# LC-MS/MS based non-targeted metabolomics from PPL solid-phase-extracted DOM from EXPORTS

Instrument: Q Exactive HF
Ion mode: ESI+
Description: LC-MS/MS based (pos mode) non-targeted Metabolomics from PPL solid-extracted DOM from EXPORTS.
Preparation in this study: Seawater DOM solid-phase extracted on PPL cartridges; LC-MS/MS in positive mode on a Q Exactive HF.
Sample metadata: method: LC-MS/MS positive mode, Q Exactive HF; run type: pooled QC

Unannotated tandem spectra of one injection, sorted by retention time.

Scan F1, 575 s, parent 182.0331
58.9541 [99]
99.9803 [269]
117.9907 [999]
136.0012 [978]
141.0065 [131]
159.0172 [222]
182.0333 [31]

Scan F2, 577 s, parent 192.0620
82.0144 [81]
86.9933 [78]
100.0251 [138]
110.0091 [160]
118.0350 [106]
128.0194 [999]
146.0296 [241]
151.0351 [151]
169.0344 [52]
169.0509 [52]

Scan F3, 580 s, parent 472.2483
74.0969 [119]
79.8984 [52]
80.9485 [92]
84.8753 [50]
186.9236 [52]
223.9771 [64]
385.1919 [57]
403.2008 [999]
426.2164 [317]
449.2293 [95]

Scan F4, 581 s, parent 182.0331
58.9541 [115]
99.9803 [285]
112.9669 [32]
116.9727 [35]
117.9907 [999]
136.0012 [961]
139.9885 [39]
141.0065 [149]
159.0170 [217]

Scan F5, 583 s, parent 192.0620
68.9829 [77]
82.0143 [112]
86.9934 [77]
100.0249 [210]
105.0036 [75]
110.0090 [147]
128.0194 [999]
146.0296 [250]
151.0354 [173]
169.0341 [50]

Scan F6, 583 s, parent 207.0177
80.9485 [105]
115.9644 [999]
116.9724 [84]
133.9747 [338]
156.9911 [93]
184.0017 [125]

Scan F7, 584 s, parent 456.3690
74.0972 [295]
80.9481 [98]
153.0033 [165]
155.0190 [242]
171.0141 [999]
179.0580 [72]
197.0654 [400]
220.0823 [65]
223.9751 [80]
323.7392 [58]

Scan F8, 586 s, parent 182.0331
58.9540 [112]
99.9803 [293]
116.9722 [35]
117.9907 [999]
136.0011 [973]
139.9885 [39]
141.0065 [125]
159.0172 [210]

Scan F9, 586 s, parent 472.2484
80.9485 [124]
313.2652 [78]
349.1703 [85]
357.4087 [63]
385.1884 [64]
403.1998 [999]
426.2151 [430]
449.2314 [62]

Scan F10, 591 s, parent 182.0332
58.9540 [113]
99.9803 [284]
112.9669 [33]
116.9724 [46]
117.9907 [932]
136.0011 [999]
139.9879 [45]
141.0065 [137]
159.0171 [223]

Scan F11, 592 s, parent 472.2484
73.0682 [59]
74.0972 [103]
77.8922 [53]
80.9485 [157]
82.9453 [56]
92.0040 [68]
403.1993 [999]
408.2052 [69]
426.2152 [464]
427.0885 [55]

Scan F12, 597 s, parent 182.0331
58.9541 [102]
99.9804 [296]
112.9670 [32]
116.9721 [50]
117.9907 [999]
136.0012 [992]
139.9880 [63]
141.0066 [127]
159.0171 [248]

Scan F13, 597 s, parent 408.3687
57.0706 [47]
74.0970 [999]
80.9485 [273]
82.9453 [63]
217.2199 [158]
217.2466 [154]
280.0805 [49]
303.3335 [77]
314.7448 [57]
338.7075 [59]

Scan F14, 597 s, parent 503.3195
64.0877 [64]
67.0590 [61]
68.9961 [63]
74.0970 [82]
80.9482 [68]
219.9942 [162]
299.0602 [99]
351.1182 [71]
445.3110 [210]
503.3144 [999]

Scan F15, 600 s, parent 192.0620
68.9829 [71]
82.0144 [112]
86.9935 [83]
100.0247 [144]
105.0037 [72]
110.0091 [140]
118.0351 [90]
128.0195 [999]
146.0300 [274]
151.0354 [169]

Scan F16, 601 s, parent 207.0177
80.9484 [156]
115.9644 [999]
116.9720 [72]
123.0807 [46]
133.9748 [351]
142.9754 [31]
156.9910 [96]
184.0016 [121]

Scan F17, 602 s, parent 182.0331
58.9540 [108]
96.9721 [33]
99.9803 [304]
112.9670 [35]
116.9724 [52]
117.9907 [935]
136.0012 [999]
139.9878 [63]
141.0066 [137]
159.0171 [202]

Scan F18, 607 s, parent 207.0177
80.9484 [166]
95.0860 [37]
109.1018 [90]
115.9644 [999]
116.9723 [77]
133.9747 [347]
137.0964 [49]
156.9908 [102]
184.0018 [122]
189.1639 [40]

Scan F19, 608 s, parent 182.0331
58.9541 [110]
96.9722 [52]
99.9803 [293]
112.9672 [65]
116.9722 [97]
117.9907 [952]
136.0011 [999]
139.9878 [112]
141.0062 [143]
159.0171 [218]

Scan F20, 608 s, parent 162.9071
93.0704 [30]
105.0339 [999]
107.0863 [43]
116.9663 [36]
121.9566 [48]
139.9819 [107]
145.0652 [37]

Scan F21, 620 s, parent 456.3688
74.0969 [224]
137.0077 [58]
153.0037 [270]
155.0191 [166]
171.0140 [999]
179.0558 [54]
194.0317 [58]
197.0664 [386]
219.9904 [129]
236.1705 [52]

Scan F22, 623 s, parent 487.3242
74.0971 [13]
80.9483 [73]
217.0820 [73]
261.1308 [97]
303.3360 [22]
312.7207 [14]
319.1367 [408]
371.1625 [162]
429.3191 [155]
487.3183 [999]

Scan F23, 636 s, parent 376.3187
74.0972 [102]
80.9484 [171]
82.9455 [140]
91.9008 [49]
200.8623 [85]
224.0352 [80]
376.3196 [999]

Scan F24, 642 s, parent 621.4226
74.0970 [999]
147.1859 [74]
183.1623 [559]
185.1591 [176]
217.1056 [47]
217.1309 [104]
303.3298 [50]
621.4272 [130]

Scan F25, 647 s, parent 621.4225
74.0970 [999]
147.1858 [105]
183.1623 [612]
185.1594 [156]
621.4189 [55]

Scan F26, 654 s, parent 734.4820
74.0970 [999]
75.1005 [40]
147.1858 [98]
183.1623 [498]
185.1594 [461]
294.2247 [45]

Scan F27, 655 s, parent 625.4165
74.0970 [999]
75.1003 [44]
126.0406 [42]
147.1857 [95]
171.0139 [111]
183.1622 [191]
185.1593 [371]
217.0270 [225]
245.9771 [34]
303.3338 [53]

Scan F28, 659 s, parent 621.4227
74.0970 [999]
147.1858 [106]
183.1624 [524]
185.1592 [132]

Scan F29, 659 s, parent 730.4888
74.0971 [999]
147.1857 [137]
183.1624 [906]
185.1596 [182]
218.0751 [59]
292.2290 [64]
294.2248 [32]
401.2918 [31]
403.2896 [31]

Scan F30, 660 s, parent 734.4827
74.0971 [999]
147.1857 [123]
183.1627 [466]
184.1649 [38]
185.1595 [496]
294.2238 [45]
303.2986 [33]
303.3346 [48]

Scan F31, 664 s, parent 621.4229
74.0971 [999]
97.1060 [54]
147.1854 [58]
175.0143 [59]
183.1624 [486]
185.1597 [67]
303.3243 [94]
392.0587 [52]
430.4364 [54]
621.4186 [160]

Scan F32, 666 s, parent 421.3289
74.0970 [124]
80.9485 [124]
90.9772 [80]
127.8475 [26]
129.9881 [65]
156.1760 [27]
216.9236 [47]
216.9581 [138]
303.3414 [33]
421.3291 [999]

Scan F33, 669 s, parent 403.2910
74.0971 [999]
80.9485 [118]
82.9455 [44]
90.9768 [40]
147.1863 [51]
183.1626 [122]
218.2037 [89]

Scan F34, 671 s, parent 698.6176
74.0970 [24]
80.9484 [13]
144.1393 [12]
417.3454 [334]
479.5295 [13]
499.4229 [261]
510.9471 [10]
698.6174 [999]

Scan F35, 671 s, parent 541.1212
74.0970 [76]
80.9483 [102]
82.9454 [102]
89.0604 [86]
146.9105 [62]
201.2134 [57]
218.8883 [164]
218.9149 [115]
303.3392 [71]
541.1198 [999]

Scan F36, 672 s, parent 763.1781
53.9250 [54]
73.0474 [108]
74.0968 [70]
80.9486 [83]
91.0577 [100]
167.0557 [53]
224.0618 [80]
371.1611 [58]
483.3937 [81]
763.1785 [999]

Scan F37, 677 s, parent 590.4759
64.9783 [40]
73.0639 [35]
74.0972 [48]
82.9454 [40]
169.0473 [45]
281.1723 [888]
303.3223 [84]
310.3111 [59]
524.7047 [39]
590.4789 [999]

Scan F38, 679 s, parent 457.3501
74.0969 [102]
120.9661 [139]
171.0139 [36]
224.0522 [42]
233.0912 [88]
273.2810 [35]
345.2169 [36]
386.2545 [41]
457.3527 [999]

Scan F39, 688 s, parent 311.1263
108.0447 [41]
137.0862 [36]
142.9387 [999]
156.0766 [125]
189.0529 [31]
190.8998 [34]
238.0873 [34]
239.0887 [56]
303.3203 [45]
311.1260 [474]

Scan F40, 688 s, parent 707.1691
74.0970 [60]
80.9484 [34]
90.9765 [24]
95.9896 [21]
120.9656 [30]
303.3170 [50]
707.1690 [999]

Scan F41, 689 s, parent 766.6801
74.0969 [51]
96.9220 [61]
124.1276 [49]
217.2775 [102]
303.3362 [72]
485.4080 [624]
654.0599 [38]
766.6771 [999]

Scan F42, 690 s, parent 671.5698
74.0970 [17]
80.9484 [13]
205.1375 [13]
303.3318 [38]
371.1636 [31]
390.2987 [163]
472.3763 [154]
499.5695 [12]
671.5701 [999]

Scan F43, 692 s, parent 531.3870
52.9303 [33]
59.0415 [35]
64.9780 [51]
74.0970 [124]
80.9484 [45]
224.9245 [37]
242.2638 [35]
303.3250 [47]
531.3876 [999]

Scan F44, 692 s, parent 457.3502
51.0038 [45]
61.9827 [45]
74.0971 [79]
80.9482 [51]
120.9658 [113]
127.0273 [47]
233.0897 [57]
303.3288 [52]
345.2180 [61]
457.3529 [999]

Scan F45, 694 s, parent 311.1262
142.9387 [999]
156.0114 [46]
156.0773 [102]
239.0896 [30]
283.0790 [47]
303.3102 [35]
311.1266 [455]

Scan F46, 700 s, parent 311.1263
142.9386 [999]
156.0113 [45]
156.0769 [50]
303.3223 [39]
311.1270 [539]

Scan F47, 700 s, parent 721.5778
74.0969 [89]
80.9482 [104]
90.9770 [101]
129.9875 [203]
216.9227 [102]
255.9337 [105]
265.9614 [55]
303.3213 [136]
347.2883 [60]
397.2740 [999]

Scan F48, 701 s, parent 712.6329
74.0971 [40]
80.9483 [59]
90.9771 [40]
129.9876 [69]
224.0491 [44]
265.9644 [28]
431.3602 [330]
513.4407 [323]
594.9504 [28]
712.6337 [999]

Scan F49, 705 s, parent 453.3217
74.0972 [43]
86.0313 [32]
157.0809 [38]
217.2617 [224]
303.3321 [79]
353.3521 [73]
385.1789 [475]
395.3608 [132]
417.3448 [999]

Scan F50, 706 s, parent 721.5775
74.0973 [44]
80.9483 [77]
90.9770 [45]
129.9880 [106]
216.9227 [85]
265.9633 [40]
303.3392 [35]
397.2747 [999]
721.5863 [277]

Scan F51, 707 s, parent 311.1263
142.9386 [999]
283.0798 [33]
303.3389 [38]
311.1263 [431]

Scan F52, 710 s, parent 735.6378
59.0829 [38]
303.3416 [60]
454.3640 [321]
473.7244 [48]
735.6396 [999]

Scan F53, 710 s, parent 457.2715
61.0931 [474]
64.9777 [422]
74.0971 [999]
120.9663 [666]
135.8732 [436]
152.0738 [375]
168.9177 [401]
174.0642 [435]
225.8689 [422]
303.3279 [501]

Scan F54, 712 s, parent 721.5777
74.0968 [37]
80.9482 [97]
90.9768 [38]
129.9871 [84]
216.9228 [60]
255.9322 [43]
265.9615 [56]
397.2748 [999]
397.3338 [56]
721.5854 [205]

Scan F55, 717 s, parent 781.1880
74.0971 [84]
90.9768 [71]
106.9219 [57]
129.9878 [83]
217.1414 [314]
217.1666 [129]
270.7098 [58]
303.3393 [92]
781.1888 [999]

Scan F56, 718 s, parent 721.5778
74.0970 [59]
80.9485 [91]
90.9770 [60]
129.9877 [143]
216.9227 [68]
255.9336 [76]
265.9614 [61]
397.2747 [999]
521.3986 [39]
721.5845 [223]

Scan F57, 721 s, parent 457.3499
51.0738 [47]
74.0972 [271]
104.0175 [50]
188.0562 [55]
313.0369 [58]
457.3528 [999]

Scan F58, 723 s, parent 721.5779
74.0970 [80]
80.9482 [130]
90.9773 [80]
129.9873 [257]
197.9746 [83]
216.9223 [92]
265.9610 [140]
303.3165 [150]
397.2758 [999]
721.5768 [215]

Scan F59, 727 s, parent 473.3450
59.0431 [34]
64.9780 [64]
74.0970 [504]
303.3250 [82]
473.3455 [999]

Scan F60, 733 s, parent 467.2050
62.9824 [342]
198.9647 [789]
224.0700 [84]
242.9545 [329]
311.0898 [486]
355.0795 [721]
399.1863 [74]
467.2049 [999]

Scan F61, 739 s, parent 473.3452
74.0971 [255]
139.9687 [50]
216.7545 [92]
223.1560 [40]
303.3080 [82]
303.3429 [72]
354.6665 [49]
473.3456 [999]

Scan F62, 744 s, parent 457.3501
74.0970 [365]
94.0876 [58]
120.9668 [165]
220.1134 [57]
224.0566 [64]
233.0915 [132]
345.2153 [78]
350.8732 [62]
352.8639 [59]
457.3542 [999]

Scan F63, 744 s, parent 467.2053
62.9824 [343]
67.0255 [52]
74.0970 [98]
198.9648 [911]
242.9548 [375]
311.0904 [594]
355.0802 [787]
381.2053 [51]
399.1807 [101]
467.2055 [999]

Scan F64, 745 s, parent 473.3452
74.0970 [285]
303.3244 [85]
319.3061 [53]
332.8044 [40]
473.3459 [999]

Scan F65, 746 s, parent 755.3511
74.0970 [135]
134.9720 [67]
175.9239 [61]
303.3206 [164]
572.0538 [62]
755.3497 [999]

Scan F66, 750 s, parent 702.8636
74.0969 [58]
80.9484 [55]
90.9771 [683]
129.9872 [141]
140.0885 [54]
158.9643 [603]
216.7460 [341]
226.9515 [999]
255.9337 [67]
303.3205 [113]

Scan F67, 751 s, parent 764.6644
64.9782 [28]
90.9766 [49]
287.2233 [36]
303.3216 [51]
483.3916 [278]
485.4088 [296]
764.6646 [999]

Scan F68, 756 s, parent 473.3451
74.0970 [144]
80.9490 [53]
283.8191 [41]
303.3217 [67]
473.3447 [999]

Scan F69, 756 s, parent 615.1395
73.0475 [27]
80.9485 [141]
90.9770 [102]
91.0577 [46]
93.0542 [25]
158.9641 [41]
216.9226 [150]
226.9515 [55]
343.1318 [45]
615.1394 [999]

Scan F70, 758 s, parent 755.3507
74.0970 [60]
82.9452 [79]
90.9766 [67]
144.8354 [47]
232.9604 [62]
303.3416 [85]
347.9813 [56]
737.9062 [51]
755.3503 [999]

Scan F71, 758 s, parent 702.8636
74.0970 [79]
80.9483 [68]
90.9772 [902]
129.9874 [169]
140.1081 [82]
158.9640 [598]
165.8152 [54]
226.9516 [999]
382.7442 [60]

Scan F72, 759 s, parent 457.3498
64.9786 [51]
74.0970 [193]
200.7947 [54]
245.2500 [58]
303.3210 [53]
457.3534 [999]

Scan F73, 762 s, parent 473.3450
73.9666 [32]
74.0972 [172]
149.1299 [33]
163.8521 [33]
303.3387 [60]
459.6749 [38]
473.3445 [999]

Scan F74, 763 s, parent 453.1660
80.9483 [124]
82.9458 [57]
90.9773 [108]
129.9877 [58]
224.0849 [94]
385.1220 [54]
385.1779 [999]

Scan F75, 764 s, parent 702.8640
74.0970 [69]
80.9485 [73]
90.9772 [721]
129.9882 [133]
140.1068 [141]
157.1334 [156]
158.9643 [574]
226.9516 [999]
294.9366 [61]
303.3256 [163]

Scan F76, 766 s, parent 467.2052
62.9824 [366]
198.9648 [886]
216.8945 [167]
216.9216 [159]
242.9545 [461]
303.3273 [101]
311.0897 [600]
355.0796 [726]
399.1792 [203]
467.2059 [999]

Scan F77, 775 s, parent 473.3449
64.9782 [29]
74.0969 [106]
80.9483 [31]
82.9455 [30]
90.9768 [38]
97.0819 [32]
303.3287 [60]
357.1473 [31]
420.0427 [31]
473.3458 [999]

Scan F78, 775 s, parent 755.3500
74.0971 [59]
78.0109 [67]
83.9255 [59]
218.9441 [203]
281.1670 [65]
303.3174 [99]
473.3757 [59]
474.3884 [80]
687.4407 [86]
755.3502 [999]

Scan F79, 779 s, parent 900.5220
74.0969 [39]
224.0778 [56]
303.3174 [33]
335.8809 [32]
455.3616 [260]
457.3771 [364]
460.9581 [35]
736.4927 [64]
736.6330 [999]
738.6409 [141]

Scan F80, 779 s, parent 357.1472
131.1168 [50]
303.3364 [165]
357.1473 [999]

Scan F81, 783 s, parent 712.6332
74.0971 [37]
80.9483 [26]
90.9774 [37]
129.9876 [95]
265.9618 [40]
303.3366 [37]
304.9745 [25]
431.3609 [286]
457.3783 [251]
712.6326 [999]

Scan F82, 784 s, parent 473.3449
74.0970 [108]
80.9486 [51]
140.9563 [30]
166.0841 [28]
217.0882 [60]
217.1137 [103]
303.3162 [32]
314.2829 [35]
318.6675 [30]
473.3454 [999]

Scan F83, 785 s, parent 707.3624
74.0971 [86]
80.9485 [24]
142.9389 [42]
216.9403 [153]
287.1488 [24]
303.3274 [42]
323.6521 [26]
443.7239 [25]
587.4128 [237]
707.3631 [999]

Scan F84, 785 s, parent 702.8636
80.9486 [42]
90.9771 [681]
103.9652 [42]
129.9879 [118]
158.9639 [604]
226.9514 [999]
416.0495 [40]

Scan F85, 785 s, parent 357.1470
64.0673 [46]
80.9485 [52]
217.0510 [165]
217.0769 [148]
303.3307 [73]
343.8615 [53]
357.1469 [999]

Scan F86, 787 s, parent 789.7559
56.0501 [35]
74.0971 [39]
109.1015 [60]
154.1227 [999]
171.1492 [900]
418.3686 [49]
435.3945 [160]

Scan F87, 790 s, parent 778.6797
136.9297 [18]
224.0777 [23]
301.2710 [18]
316.3632 [24]
452.9035 [21]
497.4069 [253]
499.4236 [292]
673.0014 [20]
693.9064 [24]
778.6796 [999]

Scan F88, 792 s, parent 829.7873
196.1491 [52]
196.1697 [999]
213.1962 [320]
216.7901 [135]
226.9517 [35]
303.3282 [47]
458.4016 [41]
460.4136 [42]
475.4239 [49]
477.4402 [51]

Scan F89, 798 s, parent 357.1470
68.0814 [44]
91.0580 [49]
303.3209 [91]
357.1470 [999]

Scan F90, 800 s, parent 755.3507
72.0626 [49]
81.9226 [54]
167.1970 [58]
248.8087 [59]
303.3266 [144]
345.4142 [56]
755.3510 [999]

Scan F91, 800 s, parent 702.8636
74.0974 [46]
80.9488 [57]
90.9773 [657]
129.9879 [134]
158.9642 [514]
224.0799 [49]
226.9516 [999]
265.9615 [57]
362.9263 [92]
365.1520 [43]

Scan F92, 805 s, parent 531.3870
59.0416 [61]
303.3051 [47]
303.3401 [116]
531.3884 [999]

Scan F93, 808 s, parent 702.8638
59.0568 [48]
90.9772 [600]
105.9834 [46]
129.9876 [144]
158.1492 [44]
158.9642 [570]
226.9514 [999]
265.9632 [56]
303.3207 [104]

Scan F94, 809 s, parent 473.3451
74.0969 [137]
80.9484 [44]
220.7923 [133]
473.3446 [999]

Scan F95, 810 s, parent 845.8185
210.1853 [999]
227.2123 [283]
474.4291 [68]
491.4556 [115]

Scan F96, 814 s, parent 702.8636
74.0969 [55]
90.9773 [815]
129.9876 [176]
148.8760 [54]
158.9642 [686]
224.0857 [76]
226.9515 [999]
362.9278 [58]
449.4274 [49]
609.1316 [55]

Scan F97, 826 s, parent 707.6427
74.0971 [63]
141.0362 [29]
217.9125 [157]
545.3904 [30]
707.6414 [999]

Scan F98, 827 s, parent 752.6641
74.0971 [43]
80.9486 [67]
82.9456 [45]
90.9773 [143]
158.9646 [72]
216.9235 [109]
218.9206 [96]
226.9521 [93]
471.3926 [613]
752.6641 [999]

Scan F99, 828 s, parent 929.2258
89.8995 [40]
90.9771 [38]
132.9129 [35]
303.3357 [79]
929.2241 [999]

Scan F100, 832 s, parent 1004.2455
80.9482 [64]
90.9772 [49]
129.9872 [97]
131.1501 [51]
216.9228 [145]
226.9517 [122]
265.9611 [116]
1004.2444 [999]

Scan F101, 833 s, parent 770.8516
54.0190 [70]
80.9483 [86]
90.9772 [639]
129.9877 [206]
158.9643 [507]
219.9986 [189]
226.9516 [999]
265.9616 [82]
362.9282 [72]
551.2612 [65]

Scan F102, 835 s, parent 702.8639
80.9486 [62]
90.9772 [640]
129.9877 [165]
158.9642 [619]
222.9650 [67]
226.9517 [999]
265.9604 [52]
298.8189 [53]
357.1493 [54]
362.9271 [54]

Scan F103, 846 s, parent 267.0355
73.0474 [889]
91.0578 [999]
96.0413 [98]
163.9273 [98]
224.0631 [104]
229.0016 [293]
252.9854 [202]
265.0201 [253]
267.0323 [213]

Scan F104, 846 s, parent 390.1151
132.0318 [42]
172.2113 [39]
267.0002 [60]
269.0137 [52]
283.0304 [999]
285.0460 [634]
301.0408 [88]
303.3342 [65]

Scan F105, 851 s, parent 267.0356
73.0474 [999]
91.0579 [850]
211.0275 [47]
225.0435 [62]
227.0213 [100]
229.0016 [306]
251.0043 [78]
252.9832 [218]
265.0197 [206]
267.0354 [209]

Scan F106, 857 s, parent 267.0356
73.0475 [999]
91.0579 [911]
211.0277 [67]
227.0223 [115]
229.0015 [355]
247.0118 [66]
251.0046 [74]
252.9836 [289]
265.0199 [251]
267.0353 [216]

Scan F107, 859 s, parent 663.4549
57.0705 [329]
57.0732 [55]
251.0454 [51]
252.9622 [51]
327.0780 [554]
383.1410 [547]
439.2032 [752]
495.2667 [999]
551.3276 [434]
607.3918 [94]

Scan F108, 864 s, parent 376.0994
210.1464 [61]
224.0616 [70]
238.1623 [60]
268.9820 [105]
269.0146 [999]
271.0006 [76]
271.0299 [324]
285.0093 [324]
287.0282 [68]

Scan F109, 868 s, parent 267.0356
73.0474 [999]
91.0579 [888]
190.9884 [79]
220.9817 [328]
227.0218 [110]
229.0016 [385]
251.0052 [58]
252.9834 [276]
265.0203 [240]
267.0350 [249]

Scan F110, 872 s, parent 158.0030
72.0813 [35]
78.9976 [140]
97.0081 [276]
100.0761 [32]
106.9924 [387]
113.0601 [34]
116.0709 [45]
125.0027 [999]
148.0182 [44]

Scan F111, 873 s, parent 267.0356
73.0475 [999]
91.0579 [863]
211.0272 [67]
225.0437 [69]
227.0225 [75]
229.0016 [340]
251.0045 [72]
252.9835 [234]
265.0198 [215]
267.0353 [234]

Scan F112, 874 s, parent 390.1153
122.0023 [49]
267.0005 [51]
283.0305 [999]
285.0461 [663]
301.0413 [105]

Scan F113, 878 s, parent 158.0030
78.9976 [151]
97.0080 [304]
106.9923 [440]
125.0027 [999]
148.0186 [54]

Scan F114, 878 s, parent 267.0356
73.0474 [999]
91.0579 [849]
114.0736 [73]
211.0282 [62]
225.0429 [62]
227.0226 [121]
229.0016 [352]
252.9835 [255]
265.0206 [201]
267.0354 [213]

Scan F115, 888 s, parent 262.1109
51.9727 [60]
73.0474 [410]
80.9989 [59]
91.0579 [441]
102.8770 [57]
221.0845 [95]
229.1976 [64]
239.0951 [999]
251.2639 [62]

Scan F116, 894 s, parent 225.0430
91.0574 [45]
184.0751 [25]
209.0120 [28]
211.0089 [34]
225.0428 [999]

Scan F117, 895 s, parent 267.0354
73.0474 [999]
91.0579 [894]
211.0276 [63]
225.0424 [63]
227.0218 [113]
229.0015 [366]
251.0046 [83]
252.9834 [241]
265.0195 [229]
267.0353 [202]

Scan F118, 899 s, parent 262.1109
54.8973 [53]
73.0474 [412]
91.0578 [595]
221.0844 [97]
224.0559 [72]
239.0948 [999]
256.8085 [64]
